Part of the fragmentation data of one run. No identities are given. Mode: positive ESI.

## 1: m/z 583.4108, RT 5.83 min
m/z 126.0917 -- 59, 396.3254 -- 61, 422.3068 -- 43, 440.3154 -- 215, 441.3238 -- 41, 458.3275 -- 999, 459.3300 -- 284, 460.3328 -- 65, 565.3971 -- 45, 583.4092 -- 998.

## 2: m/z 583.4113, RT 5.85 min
m/z 126.0911 -- 71, 133.0864 -- 33, 396.3281 -- 43, 440.3166 -- 143, 441.3187 -- 51, 458.3264 -- 740, 459.3311 -- 205, 460.3350 -- 53, 565.3961 -- 48, 583.4103 -- 999.

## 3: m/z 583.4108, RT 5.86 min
m/z 126.0918 -- 40, 355.2628 -- 34, 396.3249 -- 41, 440.3167 -- 165, 441.3133 -- 60, 458.3261 -- 684, 459.3296 -- 218, 460.3320 -- 47, 565.4014 -- 73, 583.4124 -- 999.

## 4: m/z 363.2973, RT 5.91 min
m/z 84.0820 -- 48, 89.0616 -- 54, 91.0543 -- 49, 96.0900 -- 51, 139.1094 -- 51, 194.0839 -- 45, 205.1561 -- 45, 305.0889 -- 54, 361.1946 -- 65, 363.2993 -- 999.

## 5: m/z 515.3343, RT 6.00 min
m/z 99.0817 -- 42, 295.1488 -- 51, 307.2600 -- 50, 412.1394 -- 59, 486.3180 -- 60, 497.3243 -- 149, 498.3419 -- 47, 499.1732 -- 82, 499.3320 -- 50, 515.3356 -- 999.

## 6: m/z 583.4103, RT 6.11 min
m/z 126.0939 -- 38, 396.3254 -- 174, 397.3267 -- 64, 440.3140 -- 91, 458.3280 -- 234, 459.3313 -- 66, 503.3987 -- 39, 521.4097 -- 125, 522.4100 -- 36, 583.4121 -- 999.

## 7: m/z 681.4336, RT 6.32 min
m/z 89.0601 -- 315, 133.0853 -- 398, 177.1137 -- 270, 383.2031 -- 999, 384.2065 -- 251, 669.9387 -- 282, 670.4464 -- 252, 678.4543 -- 737, 678.9544 -- 535, 681.4344 -- 563.

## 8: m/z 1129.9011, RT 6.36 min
m/z 195.1385 -- 47, 323.2743 -- 73, 341.2840 -- 121, 359.2946 -- 999, 360.2984 -- 238, 361.3003 -- 45, 735.5911 -- 59, 753.6021 -- 280, 754.6066 -- 143, 755.6089 -- 53.

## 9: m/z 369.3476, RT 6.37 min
m/z 86.0984 -- 77, 170.1550 -- 147, 187.1818 -- 378, 188.1768 -- 41, 268.2635 -- 112, 285.2932 -- 225, 286.2922 -- 34, 367.2660 -- 52, 367.3610 -- 57, 369.3474 -- 999.

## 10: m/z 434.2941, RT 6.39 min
m/z 120.0086 -- 315, 160.0401 -- 252, 178.0511 -- 275, 179.0384 -- 612, 196.0656 -- 999, 313.2775 -- 252, 326.2755 -- 462, 358.2397 -- 614, 359.2519 -- 230, 434.2909 -- 714.

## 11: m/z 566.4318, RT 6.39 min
m/z 133.0867 -- 38, 193.1342 -- 139, 374.3085 -- 56, 424.3192 -- 276, 425.3238 -- 81, 441.3467 -- 978, 442.3518 -- 353, 443.3531 -- 33, 549.4080 -- 43, 566.4312 -- 999.

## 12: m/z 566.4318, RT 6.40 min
m/z 133.0850 -- 52, 193.1341 -- 113, 374.3049 -- 44, 424.3216 -- 193, 425.3211 -- 46, 441.3472 -- 999, 442.3525 -- 310, 443.3528 -- 51, 549.4122 -- 56, 566.4310 -- 857.

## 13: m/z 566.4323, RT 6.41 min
m/z 126.0908 -- 27, 193.1338 -- 94, 424.3206 -- 147, 425.3232 -- 47, 441.3472 -- 999, 442.3513 -- 303, 443.3536 -- 50, 548.4208 -- 30, 549.4017 -- 44, 566.4317 -- 758.

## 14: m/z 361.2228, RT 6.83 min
m/z 129.0165 -- 639, 133.0907 -- 102, 139.0032 -- 63, 140.0085 -- 67, 185.0812 -- 999, 186.0827 -- 98, 255.2251 -- 63, 259.1529 -- 408, 260.1547 -- 83, 346.3102 -- 54.

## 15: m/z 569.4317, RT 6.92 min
m/z 126.0909 -- 54, 426.3352 -- 147, 427.3320 -- 37, 444.3479 -- 999, 445.3516 -- 325, 446.3567 -- 32, 551.4213 -- 98, 552.4208 -- 40, 553.4304 -- 49, 569.4323 -- 929.

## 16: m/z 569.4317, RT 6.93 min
m/z 126.0923 -- 37, 426.3376 -- 98, 427.3309 -- 26, 444.3484 -- 610, 445.3518 -- 198, 446.3522 -- 30, 551.4183 -- 70, 552.4203 -- 39, 553.4281 -- 23, 569.4316 -- 999.

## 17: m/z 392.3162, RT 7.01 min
m/z 86.0957 -- 500, 132.1017 -- 999, 133.1051 -- 75, 135.1163 -- 40, 149.1300 -- 45, 159.1181 -- 39, 243.2131 -- 38, 261.2224 -- 61, 346.3085 -- 99, 392.3155 -- 179.

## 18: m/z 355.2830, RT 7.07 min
m/z 75.0262 -- 40, 118.0894 -- 43, 157.0139 -- 44, 296.2428 -- 38, 313.2892 -- 61, 331.3015 -- 207, 332.3088 -- 70, 337.3333 -- 35, 353.3528 -- 71, 355.2813 -- 999.

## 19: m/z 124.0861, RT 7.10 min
m/z 81.0702 -- 57, 83.0587 -- 92, 124.0862 -- 999.

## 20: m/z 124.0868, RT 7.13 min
m/z 83.0623 -- 48, 124.0866 -- 999.

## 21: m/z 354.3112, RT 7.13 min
m/z 77.0070 -- 135, 90.0550 -- 999, 99.0632 -- 107, 117.0731 -- 105, 265.2520 -- 235, 313.2910 -- 248, 331.3002 -- 549, 336.3281 -- 147, 338.3396 -- 143, 354.3120 -- 330.

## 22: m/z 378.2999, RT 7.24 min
m/z 111.0877 -- 66, 118.0860 -- 352, 165.0904 -- 53, 193.1215 -- 42, 250.8792 -- 57, 353.1811 -- 44, 358.0840 -- 44, 359.2258 -- 53, 376.2729 -- 61, 378.2978 -- 999.

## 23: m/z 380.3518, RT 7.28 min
m/z 85.1026 -- 121, 118.0852 -- 614, 133.1045 -- 124, 170.0828 -- 112, 236.2375 -- 999, 237.2394 -- 186, 254.2537 -- 155, 263.2326 -- 118, 378.2962 -- 633, 380.3524 -- 205.

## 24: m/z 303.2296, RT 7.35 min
m/z 83.0826 -- 13, 101.0494 -- 11, 113.0605 -- 23, 119.0825 -- 11, 233.1077 -- 11, 254.2440 -- 10, 301.2586 -- 16, 301.2882 -- 10, 301.3771 -- 15, 303.2294 -- 999.

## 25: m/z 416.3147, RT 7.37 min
m/z 95.0843 -- 25, 119.0835 -- 14, 120.0810 -- 13, 140.1453 -- 14, 263.2408 -- 16, 354.3302 -- 17, 355.3371 -- 20, 413.3161 -- 41, 414.3261 -- 261, 416.3126 -- 999.

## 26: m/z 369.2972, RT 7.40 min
m/z 86.0952 -- 168, 95.0886 -- 44, 103.1209 -- 30, 104.0710 -- 214, 109.0979 -- 35, 322.3334 -- 25, 350.3050 -- 26, 350.3394 -- 46, 367.3675 -- 548, 369.2992 -- 999.

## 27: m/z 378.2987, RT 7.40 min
m/z 151.0914 -- 85, 158.9723 -- 82, 317.2713 -- 93, 332.2941 -- 102, 352.2836 -- 82, 353.1935 -- 115, 358.3282 -- 91, 376.2775 -- 145, 376.3270 -- 132, 378.3026 -- 999.

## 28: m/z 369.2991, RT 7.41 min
m/z 86.0955 -- 128, 104.0702 -- 171, 121.1006 -- 56, 265.2554 -- 43, 270.2903 -- 38, 323.8433 -- 39, 350.3430 -- 110, 352.3569 -- 48, 367.3694 -- 999, 369.2964 -- 651.

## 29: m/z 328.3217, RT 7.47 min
m/z 140.1147 -- 53, 148.0585 -- 93, 151.1146 -- 62, 165.1117 -- 105, 301.9921 -- 65, 303.2827 -- 56, 310.3065 -- 136, 311.2969 -- 74, 326.3864 -- 62, 328.3175 -- 999.

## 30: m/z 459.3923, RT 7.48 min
m/z 136.0767 -- 83, 149.1302 -- 53, 165.0897 -- 75, 200.0806 -- 63, 205.1230 -- 53, 317.1454 -- 53, 359.2851 -- 54, 428.3186 -- 54, 443.3186 -- 54, 459.3913 -- 999.

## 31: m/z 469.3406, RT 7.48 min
m/z 130.0658 -- 150, 144.0822 -- 176, 146.0619 -- 168, 159.0935 -- 327, 188.0720 -- 999, 189.0757 -- 161, 205.0972 -- 695, 213.0894 -- 188, 467.5379 -- 111, 469.3363 -- 843.

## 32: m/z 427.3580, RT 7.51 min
m/z 95.0879 -- 185, 120.0794 -- 382, 149.0941 -- 175, 165.0557 -- 198, 165.0901 -- 907, 166.0910 -- 228, 205.1214 -- 303, 425.2117 -- 323, 425.3956 -- 214, 427.3520 -- 999.

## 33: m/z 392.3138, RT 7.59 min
m/z 107.0857 -- 102, 186.8865 -- 73, 222.1955 -- 78, 250.2541 -- 123, 278.1471 -- 99, 292.0539 -- 68, 306.2914 -- 76, 353.2805 -- 68, 390.3530 -- 65, 392.3176 -- 999.

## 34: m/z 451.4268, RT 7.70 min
m/z 86.0960 -- 153, 98.9855 -- 97, 103.1249 -- 60, 133.0849 -- 62, 170.1509 -- 185, 187.1818 -- 466, 350.3470 -- 90, 367.3682 -- 296, 449.3880 -- 66, 451.4261 -- 999.

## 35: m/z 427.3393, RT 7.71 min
m/z 120.0805 -- 999, 121.0855 -- 28, 131.0511 -- 55, 166.0869 -- 882, 167.0900 -- 31, 265.2522 -- 42, 384.3240 -- 28, 412.3345 -- 28, 425.2153 -- 28, 427.3402 -- 477.

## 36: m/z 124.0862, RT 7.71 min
m/z 123.0921 -- 188, 124.0349 -- 45, 124.0865 -- 999.

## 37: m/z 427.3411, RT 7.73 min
m/z 81.0682 -- 22, 120.0812 -- 785, 121.0842 -- 31, 149.0595 -- 22, 166.0860 -- 999, 167.0895 -- 33, 265.2526 -- 25, 384.3286 -- 33, 427.3413 -- 108.

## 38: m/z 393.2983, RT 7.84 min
m/z 86.0958 -- 106, 111.0411 -- 21, 118.0876 -- 38, 132.1026 -- 94, 264.2703 -- 20, 265.2610 -- 14, 305.2441 -- 46, 375.3451 -- 16, 391.1468 -- 14, 393.2982 -- 999.

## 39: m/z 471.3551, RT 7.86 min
m/z 146.0622 -- 328, 159.0897 -- 358, 187.0353 -- 999, 188.0697 -- 597, 189.0728 -- 144, 205.0963 -- 736, 264.2734 -- 186, 425.3529 -- 172, 469.3225 -- 805, 471.3540 -- 560.

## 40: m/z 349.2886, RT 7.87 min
m/z 109.0793 -- 66, 135.0913 -- 57, 153.0649 -- 93, 191.1189 -- 60, 303.2789 -- 999, 304.2760 -- 102, 305.2958 -- 101, 331.2759 -- 391, 347.1957 -- 64, 349.2848 -- 771.

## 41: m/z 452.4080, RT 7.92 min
m/z 250.2566 -- 82, 262.2546 -- 999, 263.2599 -- 299, 280.2682 -- 174, 404.3844 -- 90, 416.3878 -- 102, 434.3623 -- 117, 434.4037 -- 598, 435.4041 -- 117, 450.3580 -- 92.

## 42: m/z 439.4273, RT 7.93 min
m/z 85.0695 -- 93, 86.0955 -- 171, 156.1392 -- 283, 157.1417 -- 68, 173.1649 -- 338, 352.3579 -- 146, 353.3602 -- 70, 369.3810 -- 484, 371.3904 -- 72, 439.4251 -- 999.

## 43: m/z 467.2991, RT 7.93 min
m/z 145.0997 -- 70, 146.0915 -- 57, 163.1505 -- 68, 334.2547 -- 63, 336.7899 -- 57, 406.2980 -- 99, 446.3944 -- 61, 464.4746 -- 61, 465.3176 -- 239, 467.2997 -- 999.

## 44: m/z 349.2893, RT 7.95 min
m/z 109.0741 -- 238, 162.9170 -- 178, 209.1882 -- 145, 234.2112 -- 208, 290.2719 -- 247, 303.2787 -- 999, 305.2996 -- 472, 331.2764 -- 718, 333.2927 -- 136, 347.3466 -- 174.

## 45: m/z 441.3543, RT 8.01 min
m/z 136.1232 -- 77, 175.1322 -- 87, 185.1327 -- 82, 235.2435 -- 77, 259.2502 -- 87, 318.2161 -- 89, 381.2970 -- 79, 438.5017 -- 129, 439.4206 -- 161, 441.3583 -- 999.

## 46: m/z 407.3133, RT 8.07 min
m/z 83.0831 -- 83, 118.0844 -- 96, 146.1566 -- 109, 223.1259 -- 93, 337.0028 -- 118, 347.2016 -- 93, 387.3248 -- 99, 405.2381 -- 106, 405.3961 -- 150, 407.3167 -- 999.

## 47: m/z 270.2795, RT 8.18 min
m/z 83.0856 -- 52, 85.1030 -- 30, 97.1018 -- 35, 125.1308 -- 23, 184.0733 -- 20, 190.0980 -- 22, 225.2157 -- 32, 230.1380 -- 32, 270.2797 -- 999.

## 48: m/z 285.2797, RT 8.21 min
m/z 85.1051 -- 124, 89.0594 -- 183, 117.0921 -- 102, 125.0984 -- 79, 210.1931 -- 93, 227.2032 -- 107, 233.2153 -- 82, 242.1498 -- 104, 248.1373 -- 116, 285.2770 -- 999.

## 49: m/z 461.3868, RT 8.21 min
m/z 120.0816 -- 185, 133.1044 -- 121, 149.1332 -- 181, 166.0871 -- 530, 177.1650 -- 117, 225.0359 -- 114, 311.2973 -- 999, 312.2957 -- 350, 441.3853 -- 205, 459.2295 -- 105.

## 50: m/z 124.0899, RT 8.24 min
m/z 83.0616 -- 28, 98.0577 -- 11, 118.0754 -- 12, 124.0867 -- 999.

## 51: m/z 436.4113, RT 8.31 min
m/z 98.9829 -- 651, 177.1683 -- 88, 179.0038 -- 67, 184.9975 -- 77, 205.1246 -- 114, 264.2685 -- 999, 282.2779 -- 114, 418.7598 -- 101, 422.3558 -- 77, 436.4130 -- 243.

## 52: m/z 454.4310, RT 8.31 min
m/z 120.0789 -- 53, 224.2332 -- 57, 236.2377 -- 81, 252.2670 -- 101, 264.2687 -- 999, 265.2721 -- 227, 282.2800 -- 134, 418.4041 -- 59, 436.4151 -- 447, 437.4149 -- 207.

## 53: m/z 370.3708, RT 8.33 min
m/z 86.0954 -- 122, 97.0667 -- 67, 114.0901 -- 73, 162.9052 -- 151, 247.2445 -- 99, 284.2917 -- 73, 285.0134 -- 189, 352.3546 -- 999, 353.3653 -- 67, 354.3816 -- 102.

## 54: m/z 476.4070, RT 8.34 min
m/z 133.0997 -- 85, 138.1306 -- 76, 156.0291 -- 96, 225.0235 -- 71, 245.1551 -- 96, 251.0514 -- 71, 363.1720 -- 136, 411.1593 -- 93, 440.1630 -- 82, 476.3999 -- 999.

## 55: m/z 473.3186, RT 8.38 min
m/z 249.0685 -- 872, 250.0754 -- 160, 305.1285 -- 756, 325.1147 -- 69, 361.1944 -- 999, 362.1956 -- 375, 417.2580 -- 522, 418.2563 -- 265, 471.3408 -- 156, 473.3211 -- 883.

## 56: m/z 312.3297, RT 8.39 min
m/z 85.1020 -- 56, 115.1296 -- 54, 222.8103 -- 78, 229.1434 -- 49, 242.2437 -- 47, 270.3145 -- 59, 292.9559 -- 49, 294.3169 -- 69, 312.3261 -- 999.

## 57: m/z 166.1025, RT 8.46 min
m/z 84.0434 -- 51, 86.0745 -- 57, 120.0820 -- 89, 123.9861 -- 36, 124.0887 -- 999, 125.9665 -- 51, 136.0863 -- 30, 137.0950 -- 61, 148.0875 -- 89.

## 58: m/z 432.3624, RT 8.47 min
m/z 95.0832 -- 129, 98.9836 -- 999, 125.1282 -- 105, 127.1147 -- 118, 164.0839 -- 210, 191.1063 -- 620, 192.1133 -- 116, 197.0119 -- 137, 213.0034 -- 110, 432.3563 -- 365.

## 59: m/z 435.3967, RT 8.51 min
m/z 98.9848 -- 999, 140.1092 -- 94, 164.0670 -- 94, 196.1231 -- 80, 197.0126 -- 77, 212.2319 -- 94, 292.3024 -- 100, 310.3130 -- 512, 311.3069 -- 108, 433.3013 -- 111.

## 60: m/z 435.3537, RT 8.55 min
m/z 98.9829 -- 999, 104.0772 -- 166, 116.9918 -- 117, 118.0861 -- 86, 181.0018 -- 89, 212.9920 -- 89, 281.0645 -- 102, 328.0097 -- 99, 433.3088 -- 111, 433.4089 -- 114.

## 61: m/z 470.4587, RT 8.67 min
m/z 200.2056 -- 312, 239.1263 -- 120, 252.2700 -- 260, 270.2822 -- 545, 452.4493 -- 999, 453.4491 -- 439, 454.4570 -- 144, 467.5405 -- 324, 468.5430 -- 300, 470.4538 -- 992.

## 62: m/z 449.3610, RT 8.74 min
m/z 98.9844 -- 170, 135.1038 -- 91, 167.0362 -- 83, 198.0627 -- 80, 228.8016 -- 115, 401.3610 -- 85, 421.2073 -- 77, 429.3734 -- 77, 447.2933 -- 301, 449.3587 -- 999.

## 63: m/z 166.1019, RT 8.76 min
m/z 83.0603 -- 60, 84.0438 -- 177, 120.0848 -- 84, 121.0709 -- 72, 124.0854 -- 999, 125.0791 -- 99, 125.0940 -- 195, 126.0642 -- 69.

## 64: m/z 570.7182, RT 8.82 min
m/z 215.1495 -- 102, 270.2778 -- 222, 279.2293 -- 111, 282.2825 -- 162, 306.2502 -- 102, 550.5276 -- 210, 568.4381 -- 117, 568.5184 -- 315, 568.5569 -- 156, 570.7184 -- 999.

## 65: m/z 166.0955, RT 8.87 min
m/z 82.0656 -- 36, 84.0416 -- 50, 85.0389 -- 56, 120.0782 -- 68, 124.0857 -- 979, 125.0770 -- 77, 125.1119 -- 48, 133.0502 -- 38, 149.0486 -- 41, 166.0982 -- 999.

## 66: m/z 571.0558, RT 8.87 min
m/z 149.1354 -- 225, 152.0046 -- 162, 163.1475 -- 294, 187.1479 -- 176, 271.2815 -- 210, 369.1214 -- 162, 409.7767 -- 269, 427.2698 -- 171, 537.1589 -- 181, 571.0516 -- 999.

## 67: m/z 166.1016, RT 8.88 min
m/z 84.0432 -- 38, 120.0844 -- 129, 123.0898 -- 29, 124.0875 -- 649, 125.0723 -- 155, 125.0862 -- 116, 148.0815 -- 85, 166.0982 -- 999.

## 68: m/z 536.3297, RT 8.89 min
m/z 177.0116 -- 125, 253.0444 -- 233, 281.2979 -- 122, 282.2763 -- 999, 283.2896 -- 138, 309.1018 -- 230, 365.1682 -- 155, 499.2833 -- 131, 533.2097 -- 108, 534.4147 -- 148.

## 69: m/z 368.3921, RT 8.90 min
m/z 86.0962 -- 131, 99.0848 -- 113, 176.9383 -- 76, 210.0928 -- 94, 228.2286 -- 76, 283.0372 -- 104, 349.3173 -- 104, 352.1935 -- 116, 355.0688 -- 97, 368.3874 -- 999.

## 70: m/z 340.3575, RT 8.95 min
m/z 84.0812 -- 49, 85.1046 -- 54, 102.0896 -- 43, 141.1236 -- 45, 169.1189 -- 54, 172.0914 -- 58, 224.0505 -- 42, 301.1356 -- 40, 338.3476 -- 276, 340.3607 -- 999.

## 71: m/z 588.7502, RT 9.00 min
m/z 117.0899 -- 999, 168.1284 -- 575, 175.1400 -- 530, 216.1489 -- 530, 233.1690 -- 696, 310.3075 -- 515, 483.6667 -- 560, 531.2357 -- 530, 558.0232 -- 969, 586.4615 -- 999.

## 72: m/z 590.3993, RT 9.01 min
m/z 81.0319 -- 196, 117.0900 -- 208, 175.1310 -- 217, 186.1216 -- 86, 248.1644 -- 210, 310.3107 -- 250, 516.3633 -- 81, 587.5562 -- 136, 588.3843 -- 83, 590.4017 -- 999.

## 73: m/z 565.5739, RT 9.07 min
m/z 175.1324 -- 188, 233.1771 -- 188, 282.2794 -- 999, 283.2885 -- 460, 291.2109 -- 178, 299.3021 -- 248, 309.3259 -- 181, 310.3114 -- 882, 396.3432 -- 355, 562.3222 -- 238.

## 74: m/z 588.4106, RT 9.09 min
m/z 117.0908 -- 840, 186.1277 -- 591, 224.1747 -- 579, 273.1870 -- 954, 310.3050 -- 488, 418.3350 -- 693, 439.0274 -- 500, 475.1840 -- 647, 531.2511 -- 999, 558.0135 -- 511.

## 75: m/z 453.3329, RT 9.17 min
m/z 109.0999 -- 126, 118.0848 -- 70, 187.0141 -- 80, 187.0361 -- 537, 198.1969 -- 85, 203.9682 -- 78, 265.2487 -- 391, 283.2644 -- 111, 451.3542 -- 76, 453.3372 -- 999.

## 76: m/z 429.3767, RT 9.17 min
m/z 111.1136 -- 130, 131.0821 -- 117, 142.1177 -- 134, 165.0897 -- 735, 167.0673 -- 170, 177.0857 -- 150, 191.1017 -- 371, 387.8385 -- 127, 427.3019 -- 688, 429.3792 -- 999.

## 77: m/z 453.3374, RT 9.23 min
m/z 117.0021 -- 97, 121.1090 -- 87, 173.1536 -- 123, 187.0358 -- 846, 205.0484 -- 97, 247.2443 -- 118, 265.2554 -- 156, 317.1515 -- 92, 342.2572 -- 128, 453.3333 -- 999.

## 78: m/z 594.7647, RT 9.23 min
m/z 117.0905 -- 999, 175.1381 -- 230, 176.1413 -- 115, 186.0875 -- 112, 186.1245 -- 189, 204.1536 -- 189, 215.1521 -- 189, 309.3332 -- 172, 310.3174 -- 506, 592.4335 -- 134.

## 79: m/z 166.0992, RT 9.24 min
m/z 84.0438 -- 93, 120.0811 -- 44, 124.0854 -- 942, 125.0749 -- 145, 133.0883 -- 60, 138.0991 -- 51, 148.0906 -- 70, 149.0724 -- 59, 149.0878 -- 44, 166.0975 -- 999.

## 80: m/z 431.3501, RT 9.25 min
m/z 98.9855 -- 190, 165.0906 -- 159, 167.0715 -- 264, 168.0741 -- 101, 221.1158 -- 126, 319.2283 -- 94, 429.2769 -- 213, 429.3208 -- 271, 429.3742 -- 194, 431.3543 -- 999.

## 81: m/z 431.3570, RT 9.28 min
m/z 98.9827 -- 554, 111.1181 -- 166, 137.0973 -- 151, 151.0767 -- 388, 165.0548 -- 212, 165.0920 -- 769, 167.0738 -- 357, 429.2752 -- 242, 429.3736 -- 330, 431.3543 -- 999.

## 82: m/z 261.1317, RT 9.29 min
m/z 171.1039 -- 99, 189.1386 -- 56, 206.1150 -- 77, 213.0780 -- 51, 215.0243 -- 69, 221.1425 -- 51, 243.8920 -- 45, 261.1342 -- 999.

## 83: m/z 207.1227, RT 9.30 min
m/z 85.0697 -- 74, 123.0863 -- 79, 124.0856 -- 144, 126.0669 -- 85, 148.0885 -- 164, 150.0664 -- 161, 163.1026 -- 71, 165.1136 -- 705, 166.0991 -- 263, 207.1248 -- 999.

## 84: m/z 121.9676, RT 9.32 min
m/z 95.0174 -- 204, 121.9678 -- 999.

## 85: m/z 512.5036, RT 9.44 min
m/z 109.1032 -- 156, 242.2467 -- 500, 252.2693 -- 159, 270.2782 -- 399, 288.2906 -- 280, 455.1944 -- 103, 494.4953 -- 999, 495.4949 -- 436, 509.5993 -- 103, 512.5007 -- 822.

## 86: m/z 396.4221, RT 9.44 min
m/z 109.0637 -- 538, 109.1008 -- 519, 132.1031 -- 480, 145.0990 -- 615, 195.1247 -- 615, 299.1776 -- 615, 312.7523 -- 615, 349.2140 -- 557, 377.2775 -- 519, 394.2071 -- 999.

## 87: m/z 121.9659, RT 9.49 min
m/z 75.2936 -- 55, 121.9654 -- 999.

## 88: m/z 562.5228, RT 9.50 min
m/z 262.2529 -- 856, 264.2670 -- 736, 265.2741 -- 363, 282.2758 -- 466, 310.3113 -- 709, 544.5070 -- 999, 545.5121 -- 430, 559.3846 -- 882, 559.5209 -- 333, 560.5168 -- 443.

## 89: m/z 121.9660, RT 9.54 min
m/z 121.0863 -- 137, 121.9658 -- 999, 122.0723 -- 252, 122.0964 -- 263.

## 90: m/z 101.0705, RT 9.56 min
m/z 85.0274 -- 28, 101.0711 -- 999.

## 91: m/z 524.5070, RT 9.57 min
m/z 190.9022 -- 710, 242.2498 -- 106, 252.2734 -- 168, 264.2708 -- 999, 265.2740 -- 143, 282.2828 -- 176, 488.4966 -- 129, 506.4973 -- 800, 507.4984 -- 209, 522.5986 -- 217.

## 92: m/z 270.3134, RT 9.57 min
m/z 107.9658 -- 30, 133.1053 -- 48, 134.9904 -- 36, 142.1648 -- 36, 158.1579 -- 48, 189.0660 -- 27, 190.1308 -- 40, 230.1345 -- 147, 243.0811 -- 28, 270.3175 -- 999.

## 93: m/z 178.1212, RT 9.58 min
m/z 91.0558 -- 74, 96.0833 -- 83, 119.0493 -- 136, 119.0891 -- 71, 121.0867 -- 47, 136.0930 -- 125, 138.0329 -- 68, 150.1026 -- 77, 178.1199 -- 999.

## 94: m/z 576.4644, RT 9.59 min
m/z 107.9687 -- 59, 334.2173 -- 59, 411.0585 -- 63, 475.4325 -- 79, 527.9731 -- 61, 559.5595 -- 61, 573.3761 -- 199, 574.3865 -- 87, 574.4998 -- 59, 576.4595 -- 999.

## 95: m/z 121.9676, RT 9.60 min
m/z 121.9643 -- 999, 122.0717 -- 99, 122.0953 -- 44.

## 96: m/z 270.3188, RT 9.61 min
m/z 85.1012 -- 999, 86.1043 -- 359, 123.0851 -- 346, 186.0751 -- 295, 187.0909 -- 243, 214.1820 -- 397, 239.1501 -- 282, 251.9676 -- 282.

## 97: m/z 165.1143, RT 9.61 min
m/z 83.0610 -- 324, 84.0455 -- 113, 120.0797 -- 69, 124.0872 -- 999, 125.0828 -- 160, 132.0643 -- 101, 148.0841 -- 176, 165.1115 -- 839.

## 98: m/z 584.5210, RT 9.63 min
m/z 252.2685 -- 229, 265.2527 -- 267, 283.2644 -- 439, 506.4951 -- 234, 524.5018 -- 999, 525.5040 -- 304, 566.5173 -- 399, 582.3699 -- 387, 582.8619 -- 183, 584.5249 -- 664.

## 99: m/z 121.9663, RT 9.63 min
m/z 82.0626 -- 53, 82.0995 -- 55, 121.9643 -- 999.

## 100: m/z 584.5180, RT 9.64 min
m/z 252.2653 -- 205, 270.2792 -- 231, 506.4982 -- 236, 524.5026 -- 999, 525.4999 -- 187, 566.5200 -- 566, 567.5251 -- 311, 582.3253 -- 200, 582.3591 -- 200, 582.8793 -- 345.

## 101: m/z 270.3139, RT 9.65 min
m/z 85.1022 -- 60, 115.0965 -- 60, 137.0943 -- 91, 148.0883 -- 85, 229.1779 -- 83, 230.1378 -- 235, 268.2661 -- 62, 270.3169 -- 999.

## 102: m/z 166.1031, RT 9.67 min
m/z 81.0430 -- 83, 83.0608 -- 74, 106.9050 -- 49, 110.0640 -- 59, 120.0825 -- 80, 124.0876 -- 999, 125.0750 -- 57, 148.0891 -- 62, 149.0742 -- 82, 149.0869 -- 102.

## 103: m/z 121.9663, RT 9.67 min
m/z 103.9541 -- 39, 104.0685 -- 83, 106.0646 -- 58, 121.9669 -- 999.

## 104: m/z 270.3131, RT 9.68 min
m/z 83.0846 -- 50, 85.1001 -- 92, 152.1517 -- 90, 173.0882 -- 42, 209.0830 -- 49, 226.1225 -- 31, 230.1347 -- 45, 235.2238 -- 31, 253.1673 -- 36, 270.3165 -- 999.

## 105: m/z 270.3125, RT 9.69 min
m/z 80.9484 -- 799, 86.0928 -- 659, 101.0691 -- 500, 132.9869 -- 679, 163.0889 -- 519, 195.1072 -- 519, 228.1344 -- 500, 230.1346 -- 999, 248.9921 -- 759, 254.1311 -- 559.

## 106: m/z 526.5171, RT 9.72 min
m/z 190.9033 -- 494, 266.2839 -- 210, 270.2772 -- 218, 284.2928 -- 235, 288.2959 -- 123, 508.5107 -- 620, 509.5130 -- 308, 523.5987 -- 134, 524.6095 -- 123, 526.5190 -- 999.

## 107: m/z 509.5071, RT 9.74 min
m/z 127.1080 -- 154, 253.2683 -- 235, 254.2484 -- 999, 255.2604 -- 147, 271.2779 -- 193, 272.2747 -- 140, 281.2991 -- 175, 282.2820 -- 796, 299.3053 -- 214, 507.3280 -- 224.

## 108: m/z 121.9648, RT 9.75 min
m/z 95.0607 -- 51, 103.9506 -- 46, 121.9675 -- 999.

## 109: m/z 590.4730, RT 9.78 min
m/z 218.9215 -- 96, 340.8516 -- 105, 587.4262 -- 155, 587.5529 -- 999, 588.3265 -- 155, 588.3802 -- 197, 588.4821 -- 99, 588.5554 -- 550, 588.8876 -- 153, 590.4787 -- 688.

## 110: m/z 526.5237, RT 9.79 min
m/z 95.0842 -- 83, 190.9017 -- 315, 270.2781 -- 104, 284.2935 -- 141, 508.5101 -- 481, 509.4113 -- 98, 509.5133 -- 344, 523.4622 -- 93, 523.6033 -- 200, 526.5170 -- 999.

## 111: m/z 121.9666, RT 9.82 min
m/z 80.9373 -- 37, 103.9557 -- 110, 121.9656 -- 999.

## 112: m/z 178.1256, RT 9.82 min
m/z 119.0639 -- 68, 178.1238 -- 999.

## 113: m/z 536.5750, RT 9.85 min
m/z 264.2659 -- 161, 272.1802 -- 94, 281.2961 -- 91, 282.2777 -- 89, 293.0409 -- 80, 353.0068 -- 103, 453.1212 -- 75, 493.0172 -- 91, 521.9736 -- 80, 536.5760 -- 999.

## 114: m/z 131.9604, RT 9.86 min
m/z 86.0958 -- 999, 87.0991 -- 81, 103.9558 -- 53, 121.9656 -- 351.

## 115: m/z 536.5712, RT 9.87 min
m/z 179.1455 -- 126, 208.8968 -- 116, 264.2689 -- 257, 282.2820 -- 392, 300.9712 -- 110, 310.0208 -- 144, 520.5042 -- 218, 534.3325 -- 205, 534.4286 -- 120, 536.5792 -- 999.

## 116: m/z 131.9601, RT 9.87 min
m/z 86.0962 -- 999, 87.0956 -- 56, 121.9478 -- 128, 121.9651 -- 744, 122.9680 -- 58, 131.9608 -- 203.

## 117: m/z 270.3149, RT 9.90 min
m/z 85.1031 -- 50, 101.1126 -- 49, 212.0366 -- 58, 227.2668 -- 47, 230.1419 -- 146, 231.1465 -- 39, 253.1082 -- 50, 254.2465 -- 52, 268.2556 -- 60, 270.3137 -- 999.

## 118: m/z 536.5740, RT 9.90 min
m/z 240.9680 -- 78, 282.2815 -- 150, 299.3059 -- 81, 319.1228 -- 107, 363.7924 -- 93, 369.1623 -- 81, 378.8363 -- 81, 516.9142 -- 83, 533.3878 -- 166, 536.5781 -- 999.

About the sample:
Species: Homo sapiens
Acquired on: maXis impact HD
Sample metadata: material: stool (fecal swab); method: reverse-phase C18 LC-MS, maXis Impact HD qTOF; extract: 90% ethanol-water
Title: American Gut Phase 1 - Metabolomics
Keywords: human, stool, fecal, metabolome
